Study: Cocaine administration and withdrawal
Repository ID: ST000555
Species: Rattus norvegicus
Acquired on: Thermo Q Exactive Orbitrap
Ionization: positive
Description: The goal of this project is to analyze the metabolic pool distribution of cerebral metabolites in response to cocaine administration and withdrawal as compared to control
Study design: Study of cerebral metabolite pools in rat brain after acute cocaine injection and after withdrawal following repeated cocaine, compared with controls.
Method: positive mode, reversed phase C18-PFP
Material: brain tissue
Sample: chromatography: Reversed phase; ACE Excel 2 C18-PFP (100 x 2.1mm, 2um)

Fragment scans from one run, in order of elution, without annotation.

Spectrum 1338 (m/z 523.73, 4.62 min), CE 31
221.21:52 265.12:37 273.51:43 295.69:54 300.09:51 306.80:51 317.85:51 320.49:40 328.52:90 329.40:38 339.58:80 343.99:48 350.62:100 354.77:84 361.61:83 363.26:48 372.87:85 380.89:66 383.66:73 394.65:44 398.70:58 405.78:41 407.30:58 415.85:61 416.53:41 424.95:52 507.93:37 513.30:42

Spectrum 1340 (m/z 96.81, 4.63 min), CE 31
55.12:88 65.10:4 67.07:5 69.13:100 78.24:6 79.20:22 80.59:9 97.21:4

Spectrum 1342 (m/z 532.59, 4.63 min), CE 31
177.06:40 199.27:37 221.11:65 229.72:37 243.06:93 251.69:38 265.28:54 270.98:74 273.56:41 285.72:62 300.49:52 314.95:56 317.68:72 320.46:37 328.68:48 329.40:41 335.30:39 339.57:71 344.37:46 345.81:35 350.65:97 354.51:55 355.17:37 361.81:100 372.36:66 383.57:70 394.47:46 515.23:49

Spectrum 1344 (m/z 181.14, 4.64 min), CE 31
133.07:62 134.13:100 135.12:22 136.10:2 148.96:18 160.93:2 162.00:3 163.07:7

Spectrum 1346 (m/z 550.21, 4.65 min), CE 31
221.12:55 285.27:49 300.20:49 306.73:61 314.88:44 317.67:61 328.57:82 329.44:40 339.91:72 343.97:38 345.85:38 349.60:43 350.63:74 361.63:100 363.60:56 372.54:68 376.93:39 380.99:38 383.67:76 387.97:36 389.69:52 393.46:37 394.77:50 398.63:48 405.67:39 407.51:39 416.39:49 534.61:44

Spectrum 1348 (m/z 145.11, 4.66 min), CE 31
85.08:100 86.17:6 99.07:4 103.17:5 127.05:51

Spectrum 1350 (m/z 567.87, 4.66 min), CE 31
221.12:52 242.97:36 265.12:33 273.55:44 295.82:35 306.81:50 317.65:46 328.51:75 329.53:49 333.26:39 335.10:34 339.78:55 343.97:50 350.84:70 354.78:71 361.75:59 363.48:60 372.39:100 380.88:41 383.65:48 389.91:46 393.24:43 394.65:48 398.54:64 416.32:53 424.91:37 442.43:41 551.99:49

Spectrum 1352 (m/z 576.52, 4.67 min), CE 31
199.24:26 221.21:44 243.08:35 251.70:28 273.56:33 285.63:26 295.75:51 306.84:31 317.75:47 328.56:60 335.14:33 339.62:52 343.99:36 350.86:43 354.71:63 361.71:100 372.51:70 377.13:27 381.01:49 383.76:56 389.91:27 394.67:40 398.75:28 405.69:28 407.42:32 416.17:28 551.95:42 560.94:47

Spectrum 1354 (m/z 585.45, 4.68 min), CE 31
221.18:63 251.69:37 265.06:46 273.58:44 295.61:46 306.67:44 314.72:35 317.74:53 328.50:50 329.33:38 335.10:46 339.50:72 344.08:77 350.74:82 354.74:51 361.70:59 372.50:100 380.93:57 383.70:52 387.88:38 389.81:44 394.69:36 398.63:73 416.39:46 442.67:41 564.35:35 569.78:55 573.02:50

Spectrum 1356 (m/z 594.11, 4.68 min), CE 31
221.08:42 243.18:52 285.53:41 300.13:51 306.83:58 317.83:72 320.24:47 328.40:50 329.35:77 335.00:43 339.63:65 344.10:65 345.98:41 349.62:62 350.74:75 354.89:51 361.74:62 365.84:45 372.35:100 381.23:50 383.66:69 387.96:42 389.71:49 393.34:43 394.68:39 398.86:78 416.70:39 569.55:49

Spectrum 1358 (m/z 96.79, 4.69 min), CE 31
55.21:86 67.44:3 68.08:12 69.19:100 70.30:8 78.06:12 79.02:37

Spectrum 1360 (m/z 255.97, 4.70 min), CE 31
239.24:100

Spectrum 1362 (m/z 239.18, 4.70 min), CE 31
133.15:22 134.22:3 135.24:2 147.11:100 148.14:17 165.06:2 175.16:93 176.19:19 179.17:3 188.15:5 206.14:3 221.12:19 222.19:5

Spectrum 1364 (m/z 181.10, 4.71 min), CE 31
132.28:6 133.16:65 134.13:100 135.11:23 148.97:12 161.01:3 162.03:5 163.05:5

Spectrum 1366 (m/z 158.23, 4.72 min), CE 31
57.15:3 102.07:100 103.14:5 116.10:6 158.15:3

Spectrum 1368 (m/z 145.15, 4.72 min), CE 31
85.11:100 86.09:6 99.05:6 103.11:5 127.03:59

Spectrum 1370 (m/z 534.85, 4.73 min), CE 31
221.05:95 285.39:70 286.70:36 300.08:100 305.97:46 314.93:43 339.68:48 344.06:53 350.80:38 354.59:38 357.01:36 361.54:65 363.15:43 364.41:91 371.86:66 372.82:54 379.25:49 382.53:46 398.16:41 398.95:36 410.40:45 416.11:78 417.34:46 423.35:61 424.82:53 430.56:87 433.50:92 449.59:38

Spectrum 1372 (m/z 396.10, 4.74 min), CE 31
153.08:100 166.03:20 212.11:43 261.05:9 264.80:55 273.12:10 285.01:11 294.37:7 295.32:8 321.15:10 322.30:11 334.40:11 335.27:11 339.13:16 340.81:12 348.91:13 350.12:75 351.10:30 352.18:9 353.09:10 362.96:23 363.95:9 366.17:12 367.14:13 377.14:42 378.18:24 379.25:12 380.39:12

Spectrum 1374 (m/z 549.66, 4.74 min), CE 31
221.15:44 251.43:30 273.51:34 285.37:33 300.27:36 319.29:32 329.33:37 337.20:31 339.55:28 351.01:28 354.60:26 361.61:44 366.84:31 368.72:32 373.17:27 380.87:56 383.54:36 389.94:44 393.89:31 398.74:100 407.49:33 409.82:32 416.14:50 425.35:27 443.08:29 459.87:38 531.43:45 532.25:33

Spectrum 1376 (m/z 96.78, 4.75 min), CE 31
55.10:73 69.16:100 78.96:23

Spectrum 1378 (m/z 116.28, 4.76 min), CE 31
70.10:100 71.17:3 84.06:22 84.98:3

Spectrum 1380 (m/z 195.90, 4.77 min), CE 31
57.14:3 89.07:6 97.10:3 105.06:3 109.21:3 111.10:4 133.20:6 134.18:5 135.21:6 136.21:4 137.07:13 138.34:8 139.14:40 140.08:6 149.07:11 150.15:7 151.08:30 152.12:4 153.08:6 154.07:27 159.10:3 163.15:45 164.00:100 167.08:6 168.16:7 177.08:30 178.08:32 179.14:7

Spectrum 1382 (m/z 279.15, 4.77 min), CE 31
201.07:100 202.14:10 219.13:3 221.20:3 279.10:9

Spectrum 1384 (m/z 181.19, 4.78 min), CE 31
132.30:5 133.18:62 134.10:100 135.12:26 149.00:22 162.07:4 163.03:6

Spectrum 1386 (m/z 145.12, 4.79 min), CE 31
85.11:100 86.11:7 99.16:4 103.11:4 127.06:57

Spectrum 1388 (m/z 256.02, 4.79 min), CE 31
223.07:2 239.13:100

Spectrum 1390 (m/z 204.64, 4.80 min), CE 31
60.13:35 126.12:6 144.14:5 145.21:9 147.20:2 149.20:2 154.15:4 158.12:4 159.06:5 159.99:9 161.00:55 162.15:3 163.11:4 168.12:6 169.12:13 170.03:12 171.95:18 173.11:15 176.19:5 177.04:9 179.04:8 185.15:3 186.07:100 187.06:96 188.01:6 204.27:3

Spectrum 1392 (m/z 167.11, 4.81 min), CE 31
120.12:20 121.12:7 125.12:3 134.92:100 138.05:2 149.07:7 152.80:3

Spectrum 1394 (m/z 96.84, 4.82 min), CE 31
55.15:70 56.30:9 57.24:8 69.05:100 79.01:31

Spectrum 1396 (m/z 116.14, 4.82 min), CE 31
70.09:100 84.05:21

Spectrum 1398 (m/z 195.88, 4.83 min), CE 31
89.09:8 97.04:4 107.20:4 121.12:4 133.20:9 134.26:3 135.16:13 136.09:4 137.08:16 138.12:8 139.14:10 148.38:3 149.19:13 150.20:10 151.08:30 152.13:5 153.10:6 154.07:26 161.17:4 163.15:46 164.06:100 165.11:3 167.12:10 168.15:8 175.21:3 177.09:28 178.08:34 179.12:11

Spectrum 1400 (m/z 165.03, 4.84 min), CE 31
117.98:3 132.03:15 133.03:100 133.96:6

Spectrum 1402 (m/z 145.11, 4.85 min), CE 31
85.14:100 86.06:4 99.11:3 103.19:3 127.04:37

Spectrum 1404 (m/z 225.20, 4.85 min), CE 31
83.17:4 100.11:100 101.17:3 143.12:5 207.12:2

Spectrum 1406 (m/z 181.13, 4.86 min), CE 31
132.32:6 133.16:63 134.15:100 135.12:24 136.20:2 149.07:17 160.95:2 162.10:5 163.07:6

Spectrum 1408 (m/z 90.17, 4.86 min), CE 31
57.22:3 58.20:6 59.16:2 61.50:16 62.18:36 72.03:100 73.12:11

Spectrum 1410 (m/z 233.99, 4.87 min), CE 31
161.28:6 173.16:5 175.20:11 177.19:8 179.15:8 184.39:5 185.24:5 187.06:12 188.09:12 189.04:17 190.02:6 191.08:20 192.11:9 197.23:5 200.96:20 202.11:28 203.06:17 205.07:24 206.09:10 207.11:7 215.08:44 216.26:100 217.07:94 218.15:7 219.11:5 220.02:9 224.60:7 234.22:6

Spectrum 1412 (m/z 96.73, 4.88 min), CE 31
55.22:100 57.22:4 69.10:95 79.06:24 80.19:3 82.26:8

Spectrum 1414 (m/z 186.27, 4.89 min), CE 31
57.22:71 71.17:100 83.18:6 85.21:56 99.16:9 110.07:78 111.09:13 123.24:11 125.09:4 126.11:8 127.22:7 139.17:10 140.13:10 141.14:6 142.08:4 145.23:5 149.18:9 151.08:5 153.10:12 154.03:13 155.12:6 157.05:11 158.16:5 159.09:5 167.10:57 168.26:42 169.06:70 170.02:7

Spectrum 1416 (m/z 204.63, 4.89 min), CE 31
60.19:27 70.05:3 84.14:3 126.17:3 144.16:2 145.20:8 149.21:3 154.12:5 157.20:3 158.20:5 159.05:7 159.98:7 160.98:47 162.18:3 163.25:4 168.17:5 169.08:11 170.10:7 171.98:15 173.00:10 175.09:3 176.17:4 177.14:10 179.03:10 186.06:100 187.04:81 188.04:3 190.09:2

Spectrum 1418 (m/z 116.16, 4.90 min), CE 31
70.09:100 84.04:18

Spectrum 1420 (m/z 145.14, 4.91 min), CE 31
85.12:100 86.17:6 99.16:6 103.18:6 126.17:2 127.08:54

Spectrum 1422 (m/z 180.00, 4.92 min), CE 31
116.08:6 121.17:2 123.09:7 132.16:20 133.10:100 134.11:99 135.09:19 137.16:4 138.20:4 144.89:3 146.98:5 151.14:4 152.11:6 161.09:12 162.11:14 163.13:22

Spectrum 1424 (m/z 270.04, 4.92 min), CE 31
223.06:2 237.06:5 251.12:4 253.11:100

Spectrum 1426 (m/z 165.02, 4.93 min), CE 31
132.05:6 133.08:100 133.98:3

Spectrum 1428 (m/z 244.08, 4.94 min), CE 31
126.82:5 145.24:7 149.22:6 164.17:7 170.14:10 181.15:5 183.18:11 185.22:6 186.01:5 187.20:10 197.38:12 198.04:26 199.03:32 200.15:7 201.05:16 202.24:5 207.13:7 211.01:31 212.07:9 213.12:13 215.14:15 216.29:8 217.18:11 225.04:49 226.18:100 227.08:90 228.14:7 244.27:10

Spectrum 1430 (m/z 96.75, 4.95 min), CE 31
55.20:80 67.03:7 67.93:12 69.20:100 79.18:47 97.14:4

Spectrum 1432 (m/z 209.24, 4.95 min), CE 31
125.16:2 194.14:100 195.23:11 209.17:69

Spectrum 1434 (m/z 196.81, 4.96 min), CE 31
95.13:8 109.12:10 113.13:6 123.07:12 127.13:5 135.10:10 136.20:8 137.08:35 138.11:10 139.13:5 141.04:12 148.02:5 150.19:9 151.21:39 152.08:9 153.12:18 154.16:48 155.20:16 161.03:11 163.95:61 165.08:20 166.13:5 167.08:17 168.15:15 169.19:20 178.02:60 179.15:100 180.12:7

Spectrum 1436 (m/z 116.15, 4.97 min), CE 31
70.10:100 84.06:19

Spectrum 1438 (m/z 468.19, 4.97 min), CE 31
383.29:3 393.29:8 423.17:2 435.20:3 436.23:2 449.26:5 451.03:100 458.81:4
